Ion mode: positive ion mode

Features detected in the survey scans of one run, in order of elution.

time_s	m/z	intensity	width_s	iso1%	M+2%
861	452.428	1.4e1	4	-	-
861	154.975	1.1e1	8	-	-
862	184.991	5.5e1	14	-	-
862	111.522	5.2e1	6	-	-
862	513.243	2.2e1	10	-	-
862	443.343	2.1e1	4	-	-
862	438.378	1.2e1	5	-	-
862	508.496	9.1e0	4	-	-
862	950.553	9.1e0	6	-	-
862	538.220	1.6e1	5	-	-
862	584.243	1.1e1	5	-	-
863	145.961	2.6e1	6	-	-
863	110.020	1.3e1	4	-	-
863	243.892	4.3e1	10	-	-
863	290.622	3.0e1	4	-	-
863	512.240	2.7e1	5	-	-
863	101.070	2.7e1	4	-	-
863	508.275	2.2e1	12	-	-
863	552.546	1.3e1	6	-	-
864	967.560	5.2e1	31	37	-
864	537.200	2.1e1	4	-	-
865	223.993	2.7e1	4	-	-
865	687.141	1.8e1	3	-	-
865	338.363	1.2e1	3	-	-
865	965.547	2.2e1	3	-	-
865	970.588	1.1e1	4	-	-
866	378.370	2.0e1	4	-	-
866	271.106	5.1e1	10	34	-
866	284.913	1.6e1	4	-	-
866	143.001	1.6e1	4	-	-
866	315.293	1.6e1	5	-	-
867	466.438	1.7e1	5	-	-
867	966.530	1.5e1	5	-	-
867	484.293	1.2e1	3	-	-
867	494.478	1.1e1	2	-	-
867	102.132	1.1e1	6	-	-
867	111.525	5.4e1	7	-	-
867	540.201	5.0e1	10	-	-
867	508.285	2.7e1	5	-	-
867	352.334	2.1e1	6	-	-
867	270.604	2.1e1	11	-	-
867	142.996	1.8e1	10	-	-
868	112.521	3.4e1	41	-	-
868	422.388	1.8e1	6	-	-
868	511.234	1.6e1	7	-	-
868	512.734	1.2e1	4	-	-
868	286.905	9.1e0	4	-	-
869	433.241	1.3e1	4	-	-
869	510.524	1.2e1	5	-	-
869	312.273	3.7e1	3	-	-
869	506.260	2.6e1	10	-	-
869	290.616	2.5e1	5	-	-
869	513.249	1.4e1	6	-	-
869	613.232	1.1e1	3	-	-
870	543.210	4.3e1	16	-	-
870	100.015	2.2e1	16	-	-
870	492.490	1.1e1	4	-	-
870	102.130	1.3e1	3	-	-
870	594.607	1.0e1	3	-	-
871	182.973	3.9e1	22	-	-
871	620.627	1.9e1	5	-	-
871	141.000	3.4e1	7	-	-
871	512.249	2.0e1	10	-	-
871	592.591	1.7e1	6	-	-
872	102.094	1.1e1	3	-	-
872	504.452	1.0e1	2	-	-
872	291.628	3.2e1	2	-	-
872	337.281	1.8e1	4	-	-
872	713.226	1.1e1	4	-	-
872	536.528	1.1e1	3	-	-
873	245.893	2.1e1	6	-	-
873	239.242	1.8e1	6	-	-
873	682.163	1.4e1	7	-	-
873	618.610	1.3e1	6	-	-
873	689.142	1.1e1	4	-	-
874	540.196	3.5e1	3	-	-
874	110.021	1.5e1	12	-	-
874	271.102	4.3e1	10	-	-
874	243.893	4.0e1	4	-	-
874	290.621	3.0e1	6	-	-
874	965.552	2.8e1	7	-	-
874	223.993	2.4e1	8	-	-
874	969.560	2.3e1	4	-	-
874	590.566	1.3e1	5	-	-
875	506.261	3.1e1	5	-	-
875	315.293	1.4e1	7	-	-
875	186.990	2.8e1	8	-	-
875	579.198	1.1e1	4	-	-
876	115.968	1.7e1	4	-	-
876	520.491	1.4e1	5	-	-
876	338.358	1.4e1	5	-	-
877	145.961	2.7e1	18	-	-
877	584.482	1.7e1	5	-	-
877	490.459	1.2e1	5	-	-
877	542.205	3.1e1	7	-	-
877	245.885	2.1e1	5	-	-
877	286.914	9.1e0	3	-	-
878	100.019	1.4e1	5	-	-
878	291.620	2.9e1	3	-	-
878	632.617	1.0e1	4	-	-
879	141.000	3.1e1	4	-	-
879	780.276	2.3e1	3	-	-
879	354.336	1.8e1	8	-	-
879	367.631	3.5e1	5	-	-
879	655.354	3.3e1	4	-	-
879	636.313	3.2e1	4	-	-
879	721.387	2.0e1	5	-	-
879	337.288	1.8e1	9	-	-
879	696.351	1.4e1	4	-	-
879	582.242	1.4e1	4	-	-
880	368.630	2.5e1	4	-	-
880	622.635	1.6e1	4	-	-
880	182.972	4.3e1	8	-	-
880	483.278	3.7e1	3	-	-
880	271.108	3.6e1	5	-	-
880	529.393	2.5e1	4	-	-
880	606.621	1.4e1	6	-	-
881	668.351	2.6e1	2	-	-
881	243.888	4.8e1	4	-	-
881	518.488	1.5e1	4	-	-
881	660.643	1.3e1	4	-	-
881	509.276	1.1e1	7	-	-
882	578.573	1.7e1	4	-	-
882	492.464	1.5e1	4	-	-
882	435.253	1.2e1	6	-	-
882	650.674	1.0e1	5	-	-
882	542.215	3.5e1	4	-	-
882	522.496	1.3e1	4	-	-
882	512.518	1.2e1	4	-	-
882	113.969	1.0e1	6	-	-
883	540.216	3.4e1	6	-	-
883	506.478	1.9e1	5	-	-
883	271.102	2.8e1	4	-	-
883	337.280	2.2e1	7	-	-
883	241.887	1.7e1	5	-	-
883	540.540	1.4e1	5	-	-
883	529.402	1.2e1	2	-	-
884	186.985	2.7e1	4	-	-
884	450.281	1.5e1	6	-	-
884	537.204	1.0e1	5	-	-
884	140.997	3.9e1	11	-	-
884	687.142	2.6e1	17	-	-
884	478.463	1.1e1	5	-	-
885	508.490	1.7e1	3	-	-
885	290.614	1.6e1	3	-	-
885	713.218	1.2e1	5	-	-
886	564.550	1.3e1	8	-	-
886	483.282	2.3e1	3	-	-
886	687.138	1.6e1	4	-	-
886	146.982	1.2e1	8	-	-
886	662.666	1.0e1	4	-	-
887	304.979	2.2e1	6	-	-
887	101.014	1.4e1	6	-	-
887	354.347	3.8e1	4	-	-
887	582.232	2.1e1	4	-	-
887	125.973	1.2e1	5	-	-
887	968.552	9.1e0	4	-	-
888	101.511	1.6e1	6	-	-
888	417.247	1.0e1	5	-	-
888	588.563	9.1e0	3	-	-
888	535.521	9.1e0	4	-	-
888	674.648	1.3e1	10	-	-
888	480.454	1.2e1	3	-	-
888	513.258	9.2e0	3	-	-
888	577.537	9.1e0	3	-	-
889	145.961	3.2e1	7	-	-
890	542.214	2.4e1	7	-	-
890	304.987	2.2e1	7	-	-
890	506.478	1.5e1	5	-	-
890	636.638	1.1e1	4	-	-
890	580.213	2.3e1	6	-	-
890	580.589	1.6e1	5	-	-
891	466.277	2.9e1	7	-	-
891	542.225	2.8e1	6	-	-
891	470.477	2.0e1	6	-	-
891	639.149	1.9e1	3	-	-
891	291.618	1.8e1	5	-	-
891	715.223	1.4e1	5	-	-
891	245.888	3.0e1	6	-	-
891	608.629	1.9e1	5	-	-
892	480.461	2.0e1	3	-	-
892	149.029	9.1e0	8	-	-
892	606.592	2.2e1	5	-	-
892	576.532	2.1e1	6	-	-
892	546.511	1.8e1	4	-	-
892	286.918	1.5e1	4	-	-
893	154.972	1.4e1	4	-	-
893	602.574	1.0e1	3	-	-
893	292.624	1.0e1	7	-	-
893	494.473	2.4e1	6	-	-
893	536.529	2.0e1	5	-	-
893	596.605	1.6e1	5	-	-
893	146.990	1.4e1	8	-	-
893	225.003	1.0e1	4	-	-
894	592.590	1.9e1	5	-	-
894	540.580	1.1e1	4	-	-
894	511.504	1.0e1	3	-	-
895	182.971	5.7e1	5	-	-
895	100.015	2.9e1	11	-	-
895	594.623	2.5e1	5	-	-
